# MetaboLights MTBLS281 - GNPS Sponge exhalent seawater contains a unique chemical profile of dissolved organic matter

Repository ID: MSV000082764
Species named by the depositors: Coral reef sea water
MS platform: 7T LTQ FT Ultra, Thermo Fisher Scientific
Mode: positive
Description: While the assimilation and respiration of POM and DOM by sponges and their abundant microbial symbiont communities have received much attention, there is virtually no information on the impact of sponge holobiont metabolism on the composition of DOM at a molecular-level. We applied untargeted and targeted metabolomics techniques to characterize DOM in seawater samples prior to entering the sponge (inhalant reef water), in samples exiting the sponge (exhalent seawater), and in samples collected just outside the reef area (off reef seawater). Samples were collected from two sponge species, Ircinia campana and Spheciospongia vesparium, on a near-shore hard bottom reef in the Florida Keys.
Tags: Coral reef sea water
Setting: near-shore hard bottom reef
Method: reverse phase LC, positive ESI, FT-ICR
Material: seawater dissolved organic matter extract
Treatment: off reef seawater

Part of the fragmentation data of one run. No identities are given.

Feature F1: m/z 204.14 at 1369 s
strong (>30%): 125.9727 167.9645 185.9440 189.0894
medium (5-30%): 138.0669 143.9851 176.1370
weak (<5%): 84.0103 147.9880 158.0627 162.0315 172.0280

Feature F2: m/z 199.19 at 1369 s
strong (>30%): 157.1386 171.0689 180.9240
medium (5-30%): 70.0504 80.9524 83.1172 84.0534 92.9110 96.9804 107.0086 108.0269 109.8435 111.0644 113.9845 114.9602 121.0744 122.0501 129.0355 140.0504 143.1540 153.1335 155.0996 156.1183 158.1736 162.9530 170.2165 182.1309 184.0506

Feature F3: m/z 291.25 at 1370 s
strong (>30%): 151.1701 273.0989
medium (5-30%): 132.9318 231.0506 235.1057 245.0867 246.9867 249.0950 255.1003 263.0759 274.2078 291.2516
weak (<5%): 88.8865 106.8671 120.9197 145.1211 165.0033 175.1253 178.8235 227.1995 229.1469 230.1275 232.0109 237.1366 258.7960 260.0772 261.2276 263.7777

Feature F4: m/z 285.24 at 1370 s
strong (>30%): 267.0728
medium (5-30%): 225.2214 226.1209 239.0584 243.2311 249.1778 253.1536 257.1050 268.1728
weak (<5%): 185.0841 200.9630 209.2399 216.9867 220.1649 223.1182 227.0643 229.0570 240.1970 242.0603 258.1046 268.9119 270.2417

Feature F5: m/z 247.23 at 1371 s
strong (>30%): 107.0687 229.0477
medium (5-30%): 124.0164 175.2216 177.2020 184.9595 187.0616 189.1074 191.0260 201.2344 203.0759 205.0842 211.2290 214.8676 219.0895 230.1529 232.2910
weak (<5%): 139.0749 151.1982 171.0454 174.1398 176.1100 179.2059 190.2267 202.0620 203.9558 206.0530 217.0613

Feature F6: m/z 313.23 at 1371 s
strong (>30%): 253.1400 295.0966
medium (5-30%): 114.0537 131.0695 170.9463 175.9441 197.1549 224.9898 229.0425 239.1579 240.2675 241.1221 243.1620 251.1238 257.7281 267.1295 269.1235 271.1903 277.2068 281.0562 285.0760 296.2787 298.1133
weak (<5%): 190.8978 254.9996 263.2830 267.9039 270.2798

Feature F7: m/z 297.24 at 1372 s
strong (>30%): 279.1260
medium (5-30%): 233.1203 241.0891 251.0962 261.1275 269.1582 280.1133
weak (<5%): 109.0098 155.1073 212.9788 219.2282 222.9326 235.1404 237.0314 239.1176 243.2722 252.1471 253.2608 264.9613 280.8033

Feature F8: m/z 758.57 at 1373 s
strong (>30%): 512.9750 639.4840 677.3968 708.7797 714.5172 722.0862 723.1671 739.9518 740.9540 741.7453
medium (5-30%): 254.1541 365.9886 372.2878 375.2215 471.2048 497.9343 516.7842 522.3826 569.7943 614.2850 617.1112 617.6180 620.5482 636.2370 642.2841 655.6446 678.9447 694.9485

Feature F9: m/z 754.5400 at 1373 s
strong (>30%): 695.3275 736.3743
medium (5-30%): 382.2156 501.1803 530.4921 537.6460 571.5391 612.2645 626.2677 627.0525 637.4682 648.7618 667.1110 673.3984 681.3307 701.5012 703.8890 706.0455 710.4930 711.3785 718.9220 742.8984
weak (<5%): 307.9546 470.1248 609.4540 698.0757 718.3721 737.3364

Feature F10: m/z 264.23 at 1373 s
strong (>30%): 205.1491 246.0453
medium (5-30%): 94.9233 109.0141 123.0499 135.1075 149.1234 191.1340 218.0357 219.2029 222.1675 236.0921
weak (<5%): 128.0445 182.1464 184.2219 190.0182 204.1918 208.0761 228.1287 247.1193

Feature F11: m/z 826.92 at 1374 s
strong (>30%): 783.3607 804.1417 808.2390 809.1285
medium (5-30%): 340.7197 510.4872 554.3240 564.9736 593.3022 646.5223 665.2968 667.0432 699.2464 711.0418 720.5000 724.1918 739.3794 745.0296 754.3559 759.7728 765.2073 767.2462 772.1932 782.2115 789.7485 795.0064 798.9486
weak (<5%): 688.2500

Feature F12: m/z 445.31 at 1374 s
strong (>30%): 427.1092
medium (5-30%): 245.1782 280.9513 311.2969 317.1925 318.1978 331.3976 355.1486 357.4084 385.3203 386.1960 387.3114 399.1612 400.3270 401.3597 408.1729 409.1067 413.2540 414.7155 417.1303 426.3473 428.2212
weak (<5%): 249.0667 263.1150 270.0616 312.0712 365.3482 391.2024
